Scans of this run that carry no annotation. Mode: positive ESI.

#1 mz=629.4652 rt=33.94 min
[344.9630]=0.13 [371.9231]=0.11 [403.1499]=0.13 [416.3449]=0.13 [423.3875]=0.14 [426.3332]=0.12 [497.3405]=0.15 [544.2026]=0.33 [555.4396]=0.12 [567.1619]=0.14 [568.2080]=0.18 [569.5571]=0.14 [571.4179]=0.34 [584.1133]=0.16 [594.3310]=0.12 [602.1713]=0.16 [611.3585]=1.00 [612.4257]=0.65

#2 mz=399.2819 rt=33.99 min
[98.9828]=0.08 [101.0584]=0.13 [101.0947]=0.12 [109.1000]=0.03 [111.0425]=0.22 [124.9974]=0.04 [129.0527]=0.17 [143.0083]=0.12 [143.0448]=0.13 [147.0620]=0.03 [199.0698]=0.75 [243.0956]=0.03 [279.2264]=0.09 [296.2907]=0.03 [299.1575]=0.16 [353.3141]=0.03 [381.3100]=0.06 [399.2818]=1.00

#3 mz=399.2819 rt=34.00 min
[129.0472]=0.04 [143.0040]=0.04 [199.0055]=0.14 [225.0714]=0.01 [255.1564]=0.29 [269.2215]=0.02 [273.1620]=0.07 [279.1575]=0.29 [287.2408]=0.01 [296.2649]=0.02 [298.3508]=0.02 [299.1391]=1.00 [300.0098]=0.02 [339.2122]=0.03 [343.1222]=0.01 [353.4224]=0.03 [381.3011]=0.16 [382.3499]=0.02

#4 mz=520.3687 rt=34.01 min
[95.0843]=0.01 [133.0840]=0.03 [142.0243]=0.02 [155.0083]=0.06 [184.0700]=0.02 [198.0493]=0.01 [225.0816]=0.01 [348.3577]=1.00 [366.3681]=0.51 [431.0393]=0.01 [446.3328]=0.14 [502.3579]=0.24 [520.3669]=0.26

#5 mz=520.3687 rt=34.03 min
[348.4020]=0.04 [366.3484]=0.33 [446.4036]=0.02 [461.8744]=0.01 [477.3716]=0.03 [502.3617]=1.00 [503.2892]=0.13

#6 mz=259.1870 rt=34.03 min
[144.1288]=0.37 [147.1191]=0.37 [156.9573]=0.51 [217.0152]=1.00 [229.0761]=0.40

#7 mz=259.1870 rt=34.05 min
[111.1128]=0.05 [137.0298]=0.06 [145.0787]=0.06 [147.1589]=0.57 [157.1870]=0.06 [158.9655]=0.09 [175.1577]=0.17 [188.8891]=0.05 [199.1138]=0.14 [200.1013]=0.05 [201.1565]=0.20 [217.0775]=0.28 [223.0883]=0.06 [227.1254]=0.15 [229.0100]=0.05 [231.1489]=0.09 [241.2308]=1.00 [242.1286]=0.15

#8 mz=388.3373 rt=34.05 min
[91.0530]=0.61 [100.0245]=0.03 [118.0836]=0.04 [133.0842]=0.12 [134.9908]=0.03 [171.0975]=0.03 [174.2000]=0.04 [277.0594]=0.04 [283.1290]=0.04 [296.3268]=1.00 [297.3285]=0.06 [333.1183]=0.06

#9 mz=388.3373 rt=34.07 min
[118.0956]=0.03 [128.8594]=0.02 [195.0226]=0.02 [261.1354]=0.02 [269.2770]=0.02 [286.0538]=0.05 [296.3553]=0.04 [302.7378]=0.02 [326.6976]=0.02 [328.1731]=0.14 [328.9411]=0.04 [330.1524]=0.05 [346.2938]=0.04 [351.9376]=0.03 [353.1963]=0.06 [370.2781]=0.22 [371.2133]=1.00 [380.2281]=0.02

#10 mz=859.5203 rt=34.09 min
[184.0378]=0.17 [279.2037]=0.17 [587.2009]=0.19 [599.6473]=1.00 [658.6207]=0.18 [674.6858]=0.43 [703.7539]=0.17 [716.4154]=0.18 [718.6677]=0.17 [724.1208]=0.21 [755.1207]=0.36 [772.3099]=0.36 [774.4049]=0.30 [801.7222]=0.32 [823.6135]=0.20 [837.2742]=0.20 [841.5947]=0.85 [842.6429]=0.49

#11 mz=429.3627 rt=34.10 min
[98.9828]=1.00 [129.1621]=0.01 [147.8330]=0.01 [149.0427]=0.04 [159.8109]=0.01 [208.9500]=0.59 [209.9541]=0.02 [318.9182]=0.10 [319.9298]=0.02 [341.0136]=0.09 [359.0228]=0.12 [361.9572]=0.04 [370.9572]=0.12 [371.9521]=0.07 [410.6995]=0.01 [424.1920]=0.01

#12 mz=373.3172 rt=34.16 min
[129.1357]=0.20 [131.0742]=0.19 [147.0997]=0.21 [148.1573]=0.13 [149.0652]=0.29 [187.1495]=0.21 [242.2890]=0.14 [243.2553]=0.13 [258.9837]=0.11 [260.1758]=0.65 [261.2110]=1.00 [262.9434]=0.13 [284.3020]=0.18 [311.3232]=0.17 [313.1042]=0.20 [337.3462]=0.13 [355.2413]=0.66 [357.2325]=0.35

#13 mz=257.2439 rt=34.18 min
[85.0826]=0.28 [89.0215]=0.95 [103.0444]=1.00 [111.1044]=0.28 [117.0671]=0.55 [131.1447]=0.31 [145.1613]=0.35 [153.0751]=0.25 [173.1068]=0.66 [181.2231]=0.25 [187.1148]=0.73 [195.1627]=0.27 [197.1140]=0.28 [201.1983]=0.47 [213.1624]=0.23 [215.1152]=0.57 [237.1824]=0.30 [239.1888]=0.83

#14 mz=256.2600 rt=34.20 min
[141.1357]=0.05 [151.9637]=0.05 [162.1704]=0.08 [163.1019]=0.07 [177.0157]=0.06 [183.0956]=0.07 [187.0163]=0.07 [196.0694]=0.09 [196.9980]=0.12 [198.1832]=0.09 [199.0227]=0.05 [201.0833]=0.06 [214.1616]=0.09 [220.1736]=0.30 [229.0879]=0.06 [238.1621]=1.00 [239.0666]=0.41 [240.1270]=0.11

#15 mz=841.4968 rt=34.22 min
[537.4584]=0.15 [570.3463]=0.17 [581.5873]=1.00 [656.8273]=0.69 [698.2686]=0.15 [702.6614]=0.16 [703.8405]=0.14 [740.7419]=0.15 [743.5837]=0.67 [756.7654]=0.27 [780.0806]=0.15 [782.8151]=0.15 [783.5856]=0.19 [797.9059]=0.15 [822.0731]=0.18 [823.0328]=0.29 [823.6974]=0.63 [824.7190]=0.39

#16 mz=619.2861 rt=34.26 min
[361.1314]=0.06 [417.1949]=0.06 [473.5265]=0.04 [507.2366]=0.06 [519.2891]=0.02 [533.1795]=0.04 [534.1691]=0.02 [545.4666]=0.01 [559.2535]=0.03 [563.2270]=0.60 [564.1436]=0.02 [589.2979]=1.00 [590.3024]=0.01 [601.4454]=0.05 [610.7263]=0.01

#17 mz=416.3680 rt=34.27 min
[91.0531]=0.02 [119.0839]=1.00 [129.0537]=0.01 [132.1000]=0.15 [133.0849]=0.02 [137.0038]=0.01 [181.1015]=0.01 [296.3268]=0.24 [297.2750]=0.02 [298.3430]=0.03 [311.0811]=0.01 [311.2906]=0.09 [344.9728]=0.01 [407.9362]=0.01

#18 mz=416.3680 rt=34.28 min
[119.0818]=0.08 [132.1159]=0.02 [283.2015]=0.04 [296.3234]=0.18 [305.1427]=0.02 [327.9668]=0.04 [332.0657]=0.03 [339.2064]=0.03 [355.9588]=0.07 [358.1958]=0.02 [371.3029]=1.00 [380.4142]=0.05 [381.4041]=0.02 [393.3136]=0.02 [395.1476]=0.02 [398.1485]=0.16 [399.2328]=0.33 [407.9334]=0.13

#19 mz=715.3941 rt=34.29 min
[184.0708]=0.02 [191.1393]=0.01 [491.1461]=0.02 [547.2076]=0.17 [603.2693]=1.00 [659.3307]=0.78 [715.3932]=0.64

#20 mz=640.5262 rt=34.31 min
[97.0999]=0.07 [101.9648]=0.02 [111.1156]=0.05 [117.0891]=0.07 [127.0279]=0.02 [128.9543]=0.03 [131.0678]=0.03 [133.0841]=1.00 [159.0776]=0.08 [177.1095]=0.30 [215.1423]=0.03 [266.0598]=0.02 [327.1986]=0.04 [371.2209]=0.03 [451.3068]=0.02 [458.7355]=0.02 [461.8576]=0.02 [555.2956]=0.03

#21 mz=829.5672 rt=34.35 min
[184.1200]=0.23 [416.4286]=0.32 [490.5114]=0.27 [639.6467]=0.31 [644.7720]=0.70 [659.1663]=0.26 [662.3800]=0.19 [697.5833]=0.21 [710.1864]=0.20 [742.6665]=0.63 [744.5045]=0.55 [769.4124]=0.37 [770.5773]=0.37 [779.7031]=0.24 [784.3268]=0.21 [793.2650]=0.32 [811.4359]=1.00 [812.4990]=0.53

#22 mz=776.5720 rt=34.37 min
[184.0563]=0.34 [267.0566]=0.06 [283.3425]=0.07 [536.3490]=0.08 [591.5681]=1.00 [596.5326]=0.08 [611.3047]=0.06 [636.6876]=0.09 [638.6022]=0.08 [648.5443]=0.06 [676.7850]=0.08 [691.6508]=0.08 [706.5953]=0.10 [717.7064]=0.10 [719.3040]=0.07 [740.8252]=0.10 [758.4204]=0.25 [759.5305]=0.17

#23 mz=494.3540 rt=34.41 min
[142.0244]=0.01 [155.0082]=0.05 [322.3421]=1.00 [340.3525]=0.42 [420.3175]=0.12 [476.3422]=0.20 [494.3523]=0.19

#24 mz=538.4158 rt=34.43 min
[104.1056]=1.00 [124.9980]=0.03 [149.0425]=0.01 [167.9769]=0.02 [184.0704]=0.18 [281.0471]=0.02 [283.0441]=0.02 [299.0563]=0.02 [300.0556]=0.01 [301.0546]=0.02 [417.0273]=0.02 [477.2636]=0.03 [538.4142]=0.43

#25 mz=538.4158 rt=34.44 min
[240.2361]=0.04 [269.2204]=0.03 [281.1284]=0.05 [282.0984]=0.08 [283.0757]=0.14 [399.3378]=0.03 [453.1158]=0.04 [454.3560]=0.03 [477.3724]=0.29 [478.2634]=0.08 [480.2624]=0.03 [502.2755]=0.03 [504.0781]=0.04 [505.1760]=0.34 [506.2933]=0.04 [520.2133]=0.48 [521.1594]=1.00 [522.2509]=0.15

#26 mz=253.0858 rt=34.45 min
[95.0844]=0.10 [98.9826]=0.07 [108.9250]=0.67 [109.0995]=0.14 [116.9664]=0.48 [123.1154]=0.10 [126.9351]=0.11 [132.9610]=0.19 [150.9534]=0.14 [168.9816]=1.00 [192.9993]=0.11 [195.0331]=0.36 [195.0978]=0.05 [196.1669]=0.08 [211.0275]=0.06 [229.9202]=0.51 [235.2003]=0.07 [239.9156]=0.12

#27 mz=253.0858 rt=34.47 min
[59.0800]=0.31 [95.1037]=0.03 [137.0546]=0.05 [143.0416]=0.03 [151.0312]=0.03 [165.2050]=0.04 [168.8731]=0.07 [175.0703]=0.06 [177.1069]=0.04 [179.2327]=0.03 [191.2167]=0.03 [193.0172]=0.43 [194.9931]=1.00 [197.0453]=0.07 [207.2603]=0.11 [210.9254]=0.63 [217.2021]=0.16 [235.1806]=0.75

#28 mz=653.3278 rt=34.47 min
[117.0084]=1.00 [147.0185]=0.20 [159.0184]=0.12 [165.0286]=0.09 [184.0706]=0.09 [189.0282]=0.52 [211.0486]=0.24 [241.0589]=0.41 [245.0901]=0.57 [259.0090]=0.15 [323.1721]=0.17 [353.1825]=0.39 [361.0919]=0.13 [383.1931]=0.22 [391.1017]=0.31 [401.2025]=0.11 [417.1527]=0.12 [447.1626]=0.38

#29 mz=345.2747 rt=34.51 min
[149.0737]=0.10 [161.1312]=0.09 [175.1194]=0.16 [189.2014]=0.16 [203.0976]=0.28 [215.2081]=0.14 [217.1060]=0.16 [221.0602]=0.08 [223.1097]=0.10 [229.2080]=0.08 [235.2013]=0.09 [249.1385]=0.18 [263.2152]=0.15 [285.1558]=0.21 [289.2736]=0.10 [295.1712]=0.20 [313.2668]=1.00 [327.1758]=0.08

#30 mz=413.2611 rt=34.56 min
[129.0088]=0.03 [170.9539]=0.02 [225.1718]=0.03 [255.2103]=0.07 [269.2114]=0.08 [273.0995]=0.03 [287.1482]=0.04 [301.0811]=0.23 [312.2310]=0.09 [313.3266]=0.04 [329.1627]=0.05 [339.1000]=0.02 [352.8860]=0.03 [368.8768]=0.02 [395.3136]=0.13 [396.3466]=0.03 [404.1922]=0.02 [413.2564]=1.00

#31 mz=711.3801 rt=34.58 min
[505.7287]=0.13 [517.4896]=0.10 [563.6208]=0.15 [566.3508]=0.11 [591.6272]=0.29 [613.5815]=0.36 [626.2360]=0.28 [633.5681]=0.12 [637.3844]=0.13 [643.6918]=0.13 [651.1493]=0.18 [652.5308]=0.16 [653.3959]=1.00 [667.1888]=0.28 [675.2283]=0.15 [693.4487]=0.47 [694.5863]=0.26 [702.3296]=0.16

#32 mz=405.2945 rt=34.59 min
[110.9500]=0.04 [123.9399]=0.04 [138.9616]=0.04 [148.1099]=0.15 [149.0213]=1.00 [164.9170]=0.06 [167.0314]=0.05 [177.1306]=0.04 [302.2384]=0.05 [346.8134]=0.09 [360.7558]=0.05 [365.8953]=0.14 [366.9026]=0.05 [387.3422]=0.09

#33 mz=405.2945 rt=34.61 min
[71.0169]=0.21 [113.1085]=0.60 [127.0521]=0.55 [149.0018]=0.15 [167.0311]=0.12 [247.0724]=0.24 [261.0516]=0.81 [265.1385]=0.12 [275.1258]=0.51 [279.1765]=0.80 [285.2451]=0.11 [293.1512]=0.44 [307.1632]=0.09 [345.1575]=0.27 [362.8798]=0.09 [369.2566]=0.12 [387.2370]=1.00 [388.3972]=0.19

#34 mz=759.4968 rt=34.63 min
[177.1088]=0.06 [183.9826]=0.27 [185.1191]=0.05 [203.1277]=0.09 [219.0769]=1.00 [281.0673]=0.21 [282.0710]=0.08 [429.2281]=0.06 [503.1166]=0.06 [504.1079]=0.14 [505.2316]=0.07 [605.6871]=0.09 [674.1245]=0.12 [686.4288]=0.12 [702.5729]=0.06 [740.6187]=0.06 [741.6622]=0.22 [742.5369]=0.66

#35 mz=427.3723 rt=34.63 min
[99.1152]=0.03 [101.0584]=0.45 [106.0845]=0.02 [111.0425]=1.00 [115.9841]=0.02 [123.0595]=0.02 [129.0528]=0.83 [139.1651]=0.03 [141.1616]=0.03 [147.0631]=0.08 [184.0702]=0.03 [257.1774]=0.03 [268.2312]=0.02 [269.2068]=0.19 [301.1358]=0.08 [367.2775]=0.04 [385.2854]=0.08 [389.1613]=0.02

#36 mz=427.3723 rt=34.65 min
[110.9739]=0.03 [128.9547]=0.12 [141.1105]=0.02 [185.1311]=0.01 [269.1534]=1.00 [287.1583]=0.25 [297.1602]=0.01 [339.0232]=0.01 [367.2183]=0.07 [368.1551]=0.01 [369.3128]=0.01 [409.3072]=0.06 [410.3447]=0.04 [419.0191]=0.01

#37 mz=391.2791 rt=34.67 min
[113.0675]=0.29 [149.0011]=0.81 [166.9869]=0.18 [251.0647]=0.01 [260.2518]=0.03 [261.1047]=0.25 [279.0909]=1.00 [373.1474]=0.01

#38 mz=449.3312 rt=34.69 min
[109.0324]=0.08 [175.0854]=0.06 [264.9245]=0.08 [309.0704]=0.09 [331.1723]=0.12 [348.9944]=0.11 [375.2872]=0.06 [389.1772]=0.36 [391.0283]=0.23 [393.2440]=0.19 [403.2162]=0.09 [405.2220]=0.10 [407.2177]=0.10 [421.3404]=0.08 [431.3939]=1.00 [432.1672]=0.28 [433.1504]=0.08 [440.8594]=0.06

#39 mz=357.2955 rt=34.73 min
[113.1336]=0.12 [115.0689]=0.41 [133.0276]=0.21 [226.2675]=0.03 [227.2043]=0.16 [245.1284]=1.00 [266.2762]=0.03 [269.0489]=0.07 [271.8806]=0.03 [273.2595]=0.03 [283.1574]=0.03 [297.0974]=0.09 [301.0870]=0.04 [313.0986]=0.06 [321.1179]=0.03 [325.1325]=0.03 [339.2077]=0.41 [340.1589]=0.13

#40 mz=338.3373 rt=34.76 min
[120.9794]=0.06 [135.1807]=0.07 [153.1000]=0.05 [191.1226]=0.06 [226.2133]=0.05 [233.2708]=0.06 [249.9842]=0.05 [254.0547]=0.08 [256.2506]=0.96 [268.2546]=0.08 [278.0725]=0.27 [279.1064]=0.11 [280.0671]=0.19 [296.2245]=0.07 [303.3280]=0.34 [310.1516]=0.07 [320.3127]=1.00 [321.3397]=0.48

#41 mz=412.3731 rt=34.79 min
[123.1152]=0.02 [184.1668]=0.01 [255.2282]=0.10 [272.2545]=0.14 [301.1363]=0.01 [312.2854]=0.54 [338.3010]=0.01 [356.3109]=0.03 [412.3729]=1.00

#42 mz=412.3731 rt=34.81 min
[255.1952]=0.12 [272.2343]=0.20 [273.1718]=0.01 [301.1592]=0.04 [312.2705]=1.00 [313.3816]=0.02 [338.3145]=0.01 [352.3296]=0.01 [356.3374]=0.08 [394.2258]=0.03 [395.3428]=0.04

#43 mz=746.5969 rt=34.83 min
[183.9939]=1.00 [220.1469]=0.04 [504.4635]=0.03 [547.4954]=0.05 [561.5425]=0.04 [605.5978]=0.14 [631.6654]=0.05 [661.3130]=0.03 [662.1674]=0.05 [673.3958]=0.04 [685.2303]=0.02 [686.4026]=0.03 [702.3412]=0.04 [703.1481]=0.04 [711.4653]=0.05 [724.1992]=0.04 [728.6913]=0.19 [729.4974]=0.12

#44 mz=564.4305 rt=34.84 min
[104.1056]=1.00 [124.9980]=0.02 [133.0840]=0.04 [167.9763]=0.02 [184.0704]=0.14 [503.2787]=0.02 [564.4299]=0.68

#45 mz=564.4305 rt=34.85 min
[180.0566]=0.04 [364.4362]=0.04 [371.1593]=0.05 [435.1614]=0.05 [477.4783]=0.10 [479.2650]=0.05 [488.4590]=0.05 [503.3411]=0.24 [504.2026]=0.20 [505.1277]=0.06 [506.2633]=0.04 [515.6700]=0.04 [520.1420]=0.04 [527.8534]=0.05 [545.6610]=0.05 [546.5612]=0.19 [547.3015]=1.00 [548.3196]=0.07

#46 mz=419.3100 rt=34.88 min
[85.0686]=0.11 [127.1025]=0.55 [148.9692]=0.11 [195.0795]=0.04 [221.0204]=0.08 [261.1263]=0.04 [265.2428]=0.10 [274.2811]=0.07 [275.0947]=1.00 [293.0864]=0.48 [297.1506]=0.06 [303.2999]=0.03 [359.1489]=0.06 [361.2387]=0.05 [363.3258]=0.07 [382.9730]=0.05 [401.1950]=0.25 [401.9885]=0.14

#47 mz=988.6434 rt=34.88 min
[101.0584]=0.23 [111.0426]=0.59 [119.0126]=0.03 [129.0527]=0.24 [135.8750]=0.04 [142.0486]=0.04 [170.8696]=0.04 [183.0988]=0.30 [201.1089]=0.96 [255.1558]=0.09 [313.2329]=1.00 [347.0527]=0.03 [401.2114]=0.60 [517.9562]=0.03 [633.7241]=0.03 [770.9823]=0.03 [781.5778]=0.04 [907.4201]=0.04

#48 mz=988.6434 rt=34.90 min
[313.2454]=0.31 [401.2925]=0.21 [513.3248]=0.53 [514.1380]=0.03 [601.3516]=0.09 [713.4991]=1.00 [729.5363]=0.09 [841.5792]=0.21 [842.8868]=0.04 [903.3245]=0.08 [925.5406]=0.04 [928.0764]=0.04 [944.9435]=0.06 [952.6747]=0.04 [957.6738]=0.06 [966.8580]=0.04 [971.0303]=0.07 [971.8234]=0.11

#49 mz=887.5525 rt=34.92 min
[228.1822]=0.13 [267.1599]=0.07 [605.9713]=0.15 [627.5327]=1.00 [699.4402]=0.07 [725.5020]=0.14 [729.6232]=0.06 [769.7621]=0.06 [785.5778]=0.08 [789.7391]=0.08 [800.5081]=0.30 [807.9640]=0.07 [828.6409]=0.15 [831.4475]=0.29 [833.9823]=0.07 [843.8346]=0.06 [853.1072]=0.07 [869.6663]=0.31

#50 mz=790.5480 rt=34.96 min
[184.1503]=0.08 [445.4247]=0.03 [504.1667]=0.05 [506.3801]=0.06 [507.3820]=0.03 [591.4498]=0.11 [605.6641]=1.00 [650.0592]=0.03 [705.4976]=0.08 [717.7933]=0.05 [729.0551]=0.04 [729.6993]=0.04 [730.4836]=0.13 [731.6331]=0.33 [758.4257]=0.03 [760.6499]=0.05 [772.5715]=0.17 [773.6576]=0.15

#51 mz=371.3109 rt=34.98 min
[111.1167]=0.04 [128.9760]=0.23 [147.0287]=0.19 [195.0809]=0.05 [241.1349]=0.27 [259.1421]=1.00 [295.0283]=0.02 [311.0451]=0.04 [325.3827]=0.01 [328.9722]=0.16 [330.0056]=0.02 [343.3164]=0.02 [353.1555]=0.08 [354.2795]=0.03 [355.0576]=0.19

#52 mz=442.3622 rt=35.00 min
[204.1472]=0.11 [223.0349]=0.12 [269.2212]=0.30 [284.3329]=0.15 [301.1896]=0.12 [313.2059]=0.35 [325.2581]=0.10 [368.4377]=0.35 [369.2955]=0.90 [379.2242]=0.17 [382.2204]=0.25 [384.2809]=0.26 [400.9475]=0.16 [415.1221]=0.12 [419.7092]=0.12 [424.3222]=0.87 [425.3687]=1.00 [431.2059]=0.15

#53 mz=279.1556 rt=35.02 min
[149.0638]=0.20 [161.1117]=0.03 [163.0345]=0.05 [165.1962]=0.02 [167.0047]=0.15 [170.2090]=0.01 [173.1510]=0.02 [187.1278]=0.02 [197.1281]=0.02 [205.0339]=1.00 [208.1042]=0.01 [215.2076]=0.02 [233.1905]=0.02 [237.1422]=0.04 [243.1635]=0.06 [251.1593]=0.03 [261.2876]=0.26 [262.1892]=0.08

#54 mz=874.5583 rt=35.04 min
[466.3287]=0.04 [487.4390]=0.07 [570.2740]=0.07 [590.2869]=0.06 [618.2936]=0.04 [676.7147]=0.05 [689.7532]=1.00 [690.4514]=0.05 [712.6396]=0.04 [755.0646]=0.06 [786.7643]=0.13 [787.5588]=0.29 [800.5498]=0.05 [815.5374]=0.18 [817.4612]=0.09 [830.7279]=0.12 [836.3834]=0.04 [856.3932]=0.38

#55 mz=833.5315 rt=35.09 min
[107.0477]=0.64 [147.0792]=0.03 [163.1093]=1.00 [168.1258]=0.02 [184.0705]=0.31 [185.0735]=0.04 [213.0877]=0.15 [219.1710]=0.80 [380.1765]=0.11 [397.2015]=0.04 [486.2165]=0.23 [498.2159]=0.25 [546.2515]=0.05 [552.0063]=0.02 [592.2568]=0.17 [732.4261]=0.02 [746.4677]=0.07 [777.5613]=0.02

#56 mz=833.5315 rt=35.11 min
[219.1268]=0.02 [356.0760]=0.01 [397.2559]=0.02 [486.1492]=0.03 [592.2649]=0.87 [593.0532]=0.01 [615.5447]=0.03 [648.2518]=1.00 [649.1468]=0.02 [650.6334]=0.02 [703.7991]=0.08 [704.4337]=0.26 [713.8977]=0.01 [735.4800]=0.01 [745.8090]=0.02 [746.6255]=0.05 [815.4712]=0.02 [816.3939]=0.02

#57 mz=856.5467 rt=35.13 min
[184.1653]=0.13 [413.3766]=0.05 [572.3179]=0.07 [606.4768]=0.06 [638.3622]=0.11 [651.4838]=0.07 [661.6121]=0.08 [737.4769]=0.07 [769.5667]=1.00 [771.0565]=0.22 [771.8810]=0.19 [776.4823]=0.06 [797.8289]=0.14 [821.9034]=0.07 [829.1631]=0.07 [835.3215]=0.13 [838.5336]=0.36 [839.6896]=0.11

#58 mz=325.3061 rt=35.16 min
[91.0530]=0.70 [95.0842]=0.69 [97.0999]=0.32 [105.0322]=0.10 [107.0838]=0.07 [109.0997]=0.52 [111.1155]=0.20 [123.1151]=0.26 [137.1307]=0.19 [221.9894]=0.15 [222.9737]=0.38 [223.9750]=0.71 [233.1609]=0.90 [257.2417]=0.19 [264.9803]=0.25 [265.0018]=0.35 [265.9847]=1.00 [267.1162]=0.09

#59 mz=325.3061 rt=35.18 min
[97.0905]=0.09 [137.1385]=0.07 [151.1648]=0.07 [211.0158]=0.13 [233.0701]=0.16 [235.0793]=0.17 [239.2104]=0.09 [251.1988]=0.10 [253.1875]=0.20 [257.2771]=0.91 [265.1168]=0.25 [267.1568]=0.18 [269.2317]=0.07 [279.1925]=0.07 [283.3294]=0.12 [289.3264]=0.27 [307.1910]=1.00 [308.0739]=0.12

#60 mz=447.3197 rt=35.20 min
[141.0517]=0.37 [228.2028]=0.29 [229.1801]=0.40 [289.1272]=1.00 [307.2143]=0.40 [328.0752]=0.11 [349.1541]=0.07 [363.1295]=0.10 [387.2178]=0.26 [389.2114]=0.20 [391.1314]=0.51 [404.3020]=0.09 [412.2941]=0.13 [429.2130]=0.80 [430.3018]=0.12 [431.1005]=0.32 [432.3354]=0.46 [438.2609]=0.20

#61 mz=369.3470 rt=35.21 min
[95.0844]=0.25 [109.0998]=0.37 [123.1153]=0.21 [135.1150]=0.51 [147.1148]=0.75 [149.1304]=0.29 [161.1302]=0.68 [175.1456]=0.33 [189.1613]=0.24 [203.1765]=0.23 [215.1765]=0.23 [233.2230]=0.21 [243.2077]=0.23 [257.2225]=0.23 [259.2382]=0.32 [287.2686]=0.24 [324.3217]=1.00 [327.0736]=0.50

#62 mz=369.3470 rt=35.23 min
[135.1332]=0.10 [147.0373]=0.11 [161.0706]=0.14 [189.1519]=0.10 [203.1512]=0.12 [215.1313]=0.10 [229.2436]=0.09 [233.2234]=0.16 [243.1616]=0.17 [257.2566]=0.10 [259.2563]=0.12 [273.2411]=0.10 [287.2793]=0.17 [313.2784]=0.08 [324.3224]=0.18 [327.1954]=0.11 [351.1862]=0.11 [369.3467]=1.00

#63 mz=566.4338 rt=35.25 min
[369.3048]=1.00 [370.8735]=0.07 [372.0492]=0.08 [435.2526]=0.04 [442.1488]=0.03 [451.7827]=0.06 [481.4600]=0.05 [482.2236]=0.03 [501.9588]=0.03 [506.2728]=0.15 [507.5840]=0.04 [521.9289]=0.05 [523.0001]=0.07 [530.2842]=0.05 [531.5351]=0.03 [547.8390]=0.06 [548.4997]=0.34 [549.4244]=0.27

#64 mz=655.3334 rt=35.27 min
[264.2644]=0.02 [281.1258]=0.01 [282.1292]=0.02 [311.1361]=0.03 [312.1393]=0.03 [313.1418]=0.02 [337.1877]=0.02 [338.1906]=0.02 [339.1947]=0.02 [367.1972]=0.02 [368.2014]=0.03 [369.2040]=0.03 [448.1664]=0.01 [542.2050]=0.04 [543.2084]=0.06 [598.2679]=0.10 [599.2707]=0.43 [655.3325]=1.00

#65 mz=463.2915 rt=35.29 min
[100.9378]=0.16 [105.0308]=0.22 [124.9360]=0.25 [157.0422]=0.18 [170.1967]=0.17 [206.9674]=0.17 [213.1074]=0.19 [224.9755]=1.00 [262.9352]=0.17 [275.0034]=0.58 [326.2323]=0.21 [327.1925]=0.37 [351.0323]=0.55 [372.7636]=0.19 [391.4675]=0.18 [392.4154]=0.19 [407.0966]=0.50 [413.9691]=0.20

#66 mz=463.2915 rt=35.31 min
[285.1244]=0.09 [309.2643]=0.09 [323.1595]=0.12 [327.2340]=0.21 [333.2132]=0.10 [378.0419]=0.12 [388.3073]=0.20 [400.2181]=0.13 [403.1661]=0.15 [405.1379]=0.20 [406.0044]=0.10 [407.1744]=0.40 [427.3135]=0.11 [435.3882]=0.10 [445.3184]=0.83 [446.2782]=0.64 [454.4032]=0.11 [463.2903]=1.00

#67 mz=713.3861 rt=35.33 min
[344.2284]=0.09 [353.6726]=0.10 [369.3163]=0.07 [520.5195]=0.09 [551.3737]=0.07 [593.2672]=0.21 [615.5471]=0.15 [627.8909]=0.07 [637.0844]=0.07 [653.2202]=0.31 [654.3655]=0.31 [655.4033]=1.00 [657.2880]=0.08 [660.4319]=0.07 [678.1016]=0.10 [695.5289]=0.63 [696.4906]=0.20 [703.9744]=0.08

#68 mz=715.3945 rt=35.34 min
[547.2082]=0.17 [603.2699]=1.00 [659.3312]=0.28 [715.3938]=0.98

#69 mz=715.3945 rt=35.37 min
[603.2909]=0.11 [659.3503]=1.00 [660.2452]=0.04 [697.4336]=0.01

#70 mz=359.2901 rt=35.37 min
[95.0843]=1.00 [97.0999]=0.28 [103.0527]=0.03 [105.0684]=0.29 [109.0997]=0.69 [111.1153]=0.09 [121.0630]=0.14 [123.1151]=0.39 [125.1305]=0.05 [137.1305]=0.17 [151.1457]=0.07 [165.1614]=0.05 [221.2230]=0.07 [239.2332]=0.26 [269.9626]=0.03 [318.8515]=0.11 [328.8470]=0.02 [359.2892]=0.03

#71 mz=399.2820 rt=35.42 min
[128.9827]=0.02 [167.0573]=0.01 [199.0368]=0.13 [224.9934]=0.01 [245.1344]=0.01 [255.1001]=0.19 [273.1765]=0.06 [295.1814]=0.01 [296.2847]=0.01 [299.1088]=1.00 [301.3578]=0.01 [339.2352]=0.06 [341.1585]=0.02 [363.3306]=0.01 [381.2755]=0.20

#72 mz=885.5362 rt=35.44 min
[172.8404]=0.06 [184.0708]=1.00 [231.2036]=0.06 [257.2254]=0.06 [267.2051]=0.11 [283.0160]=0.09 [285.2175]=0.27 [289.2810]=0.06 [313.7589]=0.06 [341.2424]=0.50 [341.3011]=0.47 [555.4520]=0.06 [625.5098]=0.16 [687.6139]=0.06 [737.2316]=0.06 [770.5701]=0.06 [798.4962]=0.14 [833.0607]=0.06

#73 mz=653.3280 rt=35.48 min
[179.0441]=0.03 [227.0433]=0.03 [229.0954]=0.03 [281.1261]=0.05 [283.1053]=0.13 [297.1210]=0.03 [311.1363]=0.09 [313.1151]=0.03 [337.1877]=0.06 [339.1668]=0.02 [363.1670]=0.03 [367.1980]=0.09 [369.1765]=0.02 [447.1633]=0.03 [541.2032]=0.11 [597.2646]=0.55 [621.3010]=0.03 [653.3272]=1.00

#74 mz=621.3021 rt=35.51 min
[363.1553]=0.01 [377.1100]=0.01 [509.2086]=0.11 [535.4370]=0.02 [565.2535]=1.00 [591.4553]=0.06 [604.5939]=0.02 [621.3010]=0.24

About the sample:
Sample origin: Homo sapiens
Acquired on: LTQ Orbitrap Velos
Sample: treatment: mock infection; strain: Calu-3; method: lipidomics LC-MS/MS, positive mode, C18 column, LTQ Orbitrap Velos; extract: MPLEx chloroform/methanol, organic phase (lipids); material: cultured lung cells, lipid extract; time: 0 h
Project: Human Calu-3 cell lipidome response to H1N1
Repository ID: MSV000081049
